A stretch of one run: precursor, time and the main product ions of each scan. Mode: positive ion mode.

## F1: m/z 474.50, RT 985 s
mz 104.107 intens 234
mz 147.068 intens 90
mz 184.073 intens 999
mz 185.076 intens 84
mz 257.226 intens 91
mz 313.158 intens 98
mz 337.275 intens 125
mz 341.018 intens 169
mz 400.165 intens 96
mz 429.088 intens 173
mz 429.304 intens 80
mz 430.084 intens 87
mz 445.121 intens 204
mz 447.115 intens 112
mz 451.302 intens 81
mz 453.169 intens 188
mz 453.283 intens 98
mz 454.312 intens 90
mz 455.302 intens 105
mz 462.157 intens 98
mz 463.259 intens 121
mz 464.289 intens 245
mz 465.291 intens 170
mz 466.296 intens 121
mz 467.302 intens 133
mz 469.308 intens 139
mz 470.342 intens 75
mz 471.259 intens 106

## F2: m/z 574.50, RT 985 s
mz 337.269 intens 497
mz 383.344 intens 263
mz 441.098 intens 187
mz 464.281 intens 993
mz 465.296 intens 212
mz 466.296 intens 294
mz 482.291 intens 241
mz 500.293 intens 199
mz 521.240 intens 291
mz 553.120 intens 176
mz 553.319 intens 222
mz 555.289 intens 354
mz 556.284 intens 185
mz 558.263 intens 169
mz 559.190 intens 999
mz 559.275 intens 177
mz 559.367 intens 144
mz 560.203 intens 407
mz 560.314 intens 219
mz 561.308 intens 385
mz 561.367 intens 157
mz 562.375 intens 290
mz 563.319 intens 212
mz 566.386 intens 207
mz 567.300 intens 266
mz 568.134 intens 192
mz 569.295 intens 150
mz 572.298 intens 150

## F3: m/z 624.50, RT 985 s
mz 337.273 intens 91
mz 355.070 intens 193
mz 361.275 intens 141
mz 413.352 intens 68
mz 492.214 intens 71
mz 557.161 intens 108
mz 561.379 intens 77
mz 579.285 intens 73
mz 597.392 intens 76
mz 601.323 intens 65
mz 603.312 intens 239
mz 607.376 intens 74
mz 610.182 intens 310
mz 611.186 intens 269
mz 612.183 intens 128
mz 613.328 intens 126
mz 614.183 intens 77
mz 615.351 intens 110
mz 616.177 intens 999
mz 616.364 intens 91
mz 617.175 intens 416
mz 617.358 intens 92
mz 618.170 intens 114
mz 618.358 intens 72
mz 619.292 intens 79
mz 619.383 intens 132
mz 620.360 intens 98
mz 621.299 intens 89

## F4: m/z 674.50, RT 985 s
mz 329.151 intens 643
mz 330.157 intens 166
mz 333.112 intens 130
mz 355.070 intens 115
mz 429.088 intens 122
mz 465.315 intens 103
mz 495.118 intens 162
mz 610.133 intens 155
mz 614.185 intens 119
mz 616.182 intens 794
mz 617.180 intens 348
mz 618.181 intens 104
mz 638.160 intens 115
mz 652.363 intens 144
mz 654.130 intens 354
mz 655.154 intens 123
mz 655.328 intens 166
mz 657.361 intens 148
mz 659.255 intens 327
mz 660.269 intens 129
mz 661.253 intens 999
mz 661.387 intens 182
mz 662.257 intens 370
mz 663.256 intens 139
mz 665.241 intens 143
mz 665.318 intens 136
mz 666.387 intens 225
mz 672.134 intens 121

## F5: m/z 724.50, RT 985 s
mz 184.071 intens 228
mz 323.328 intens 180
mz 329.150 intens 296
mz 513.374 intens 192
mz 654.115 intens 212
mz 655.133 intens 379
mz 661.255 intens 231
mz 701.154 intens 284
mz 701.210 intens 591
mz 702.220 intens 384
mz 702.388 intens 233
mz 705.410 intens 346
mz 707.309 intens 326
mz 708.400 intens 339
mz 709.404 intens 386
mz 710.421 intens 999
mz 711.394 intens 775
mz 712.422 intens 214
mz 713.368 intens 194
mz 715.344 intens 201
mz 716.512 intens 208
mz 717.221 intens 449
mz 718.221 intens 194
mz 719.290 intens 262
mz 719.355 intens 268
mz 720.317 intens 222
mz 721.369 intens 255
mz 722.430 intens 431

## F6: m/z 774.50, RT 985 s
mz 112.895 intens 116
mz 184.072 intens 652
mz 606.457 intens 128
mz 616.189 intens 114
mz 750.488 intens 137
mz 751.472 intens 212
mz 754.452 intens 207
mz 755.370 intens 184
mz 756.546 intens 149
mz 757.214 intens 144
mz 757.384 intens 282
mz 758.210 intens 184
mz 758.394 intens 150
mz 758.571 intens 999
mz 759.221 intens 226
mz 759.391 intens 184
mz 759.572 intens 415
mz 760.419 intens 139
mz 760.578 intens 231
mz 762.416 intens 138
mz 763.441 intens 121
mz 765.434 intens 180
mz 766.260 intens 139
mz 767.320 intens 116
mz 769.370 intens 116
mz 771.342 intens 122
mz 771.432 intens 145
mz 772.388 intens 162

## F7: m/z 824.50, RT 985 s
mz 184.073 intens 236
mz 516.305 intens 233
mz 532.281 intens 502
mz 616.153 intens 244
mz 801.383 intens 227
mz 802.479 intens 290
mz 804.255 intens 301
mz 804.357 intens 276
mz 806.455 intens 316
mz 806.570 intens 999
mz 807.322 intens 251
mz 807.563 intens 603
mz 808.576 intens 429
mz 811.446 intens 529
mz 811.584 intens 328
mz 813.478 intens 444
mz 814.297 intens 291
mz 817.424 intens 227
mz 817.572 intens 330
mz 818.507 intens 318
mz 819.319 intens 481
mz 820.413 intens 447
mz 820.532 intens 512
mz 821.070 intens 228
mz 821.277 intens 253
mz 821.408 intens 242
mz 821.530 intens 420
mz 822.467 intens 512

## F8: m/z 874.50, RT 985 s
mz 343.077 intens 925
mz 532.286 intens 751
mz 557.267 intens 404
mz 589.257 intens 415
mz 599.372 intens 419
mz 616.184 intens 999
mz 676.419 intens 544
mz 792.368 intens 405
mz 851.469 intens 444
mz 852.324 intens 447
mz 853.475 intens 419
mz 854.387 intens 641
mz 856.331 intens 421
mz 858.406 intens 981
mz 858.516 intens 699
mz 859.005 intens 501
mz 859.485 intens 924
mz 859.566 intens 390
mz 860.068 intens 532
mz 860.531 intens 618
mz 861.399 intens 702
mz 864.432 intens 395
mz 864.703 intens 447
mz 866.357 intens 559
mz 868.454 intens 448
mz 869.312 intens 392
mz 870.480 intens 535
mz 871.488 intens 534

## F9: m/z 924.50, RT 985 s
mz 416.217 intens 390
mz 532.280 intens 649
mz 616.172 intens 716
mz 694.396 intens 354
mz 710.338 intens 338
mz 742.417 intens 311
mz 752.346 intens 526
mz 822.281 intens 385
mz 895.457 intens 341
mz 903.933 intens 496
mz 906.260 intens 441
mz 906.433 intens 305
mz 907.419 intens 999
mz 908.231 intens 344
mz 908.450 intens 463
mz 908.529 intens 421
mz 909.430 intens 499
mz 910.542 intens 421
mz 911.600 intens 405
mz 912.219 intens 463
mz 912.454 intens 306
mz 913.502 intens 345
mz 914.457 intens 307
mz 915.517 intens 463
mz 916.438 intens 443
mz 919.336 intens 308
mz 921.530 intens 620
mz 922.480 intens 308

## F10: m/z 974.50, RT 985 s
mz 416.206 intens 592
mz 532.268 intens 682
mz 616.175 intens 403
mz 692.369 intens 464
mz 952.315 intens 389
mz 952.501 intens 477
mz 953.128 intens 432
mz 953.460 intens 391
mz 955.496 intens 546
mz 956.209 intens 519
mz 957.253 intens 520
mz 958.859 intens 434
mz 960.721 intens 390
mz 962.268 intens 434
mz 962.508 intens 999
mz 963.495 intens 523
mz 964.042 intens 391
mz 965.454 intens 372
mz 965.601 intens 479
mz 966.489 intens 591
mz 967.430 intens 637
mz 967.565 intens 373
mz 968.387 intens 373
mz 969.397 intens 567
mz 970.120 intens 654
mz 971.565 intens 395
mz 972.044 intens 418
mz 972.541 intens 480

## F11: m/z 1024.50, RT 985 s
mz 416.212 intens 606
mz 532.279 intens 495
mz 561.154 intens 550
mz 616.180 intens 935
mz 965.985 intens 999
mz 999.721 intens 768
mz 1001.500 intens 539
mz 1002.227 intens 509
mz 1002.778 intens 678
mz 1004.483 intens 455
mz 1008.868 intens 454
mz 1009.501 intens 459
mz 1009.575 intens 627
mz 1010.488 intens 511
mz 1010.833 intens 487
mz 1011.542 intens 601
mz 1012.051 intens 454
mz 1013.262 intens 456
mz 1013.397 intens 629
mz 1016.355 intens 771
mz 1017.525 intens 543
mz 1018.414 intens 684
mz 1019.843 intens 456
mz 1020.060 intens 456
mz 1020.425 intens 456
mz 1020.804 intens 570
mz 1021.358 intens 685
mz 1022.333 intens 604

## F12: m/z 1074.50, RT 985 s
mz 416.208 intens 519
mz 532.275 intens 525
mz 559.195 intens 456
mz 702.330 intens 415
mz 816.445 intens 601
mz 1041.601 intens 505
mz 1047.232 intens 394
mz 1050.883 intens 451
mz 1052.609 intens 452
mz 1052.885 intens 452
mz 1053.623 intens 656
mz 1054.032 intens 999
mz 1054.328 intens 396
mz 1054.660 intens 743
mz 1054.787 intens 397
mz 1055.351 intens 452
mz 1056.653 intens 428
mz 1057.554 intens 622
mz 1060.022 intens 428
mz 1060.456 intens 397
mz 1061.333 intens 687
mz 1061.529 intens 456
mz 1062.525 intens 459
mz 1064.450 intens 681
mz 1064.901 intens 429
mz 1066.434 intens 516
mz 1068.381 intens 659
mz 1072.824 intens 513

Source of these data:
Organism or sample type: Homo sapiens
MS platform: TripleTOF 5600+
Material: serum
Method: SWATH positive mode
Clinical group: NASH with hepatocellular carcinoma
Project: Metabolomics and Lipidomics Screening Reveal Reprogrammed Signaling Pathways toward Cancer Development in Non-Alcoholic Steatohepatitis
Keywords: NASH, HCC, Cancer, Metabolomics
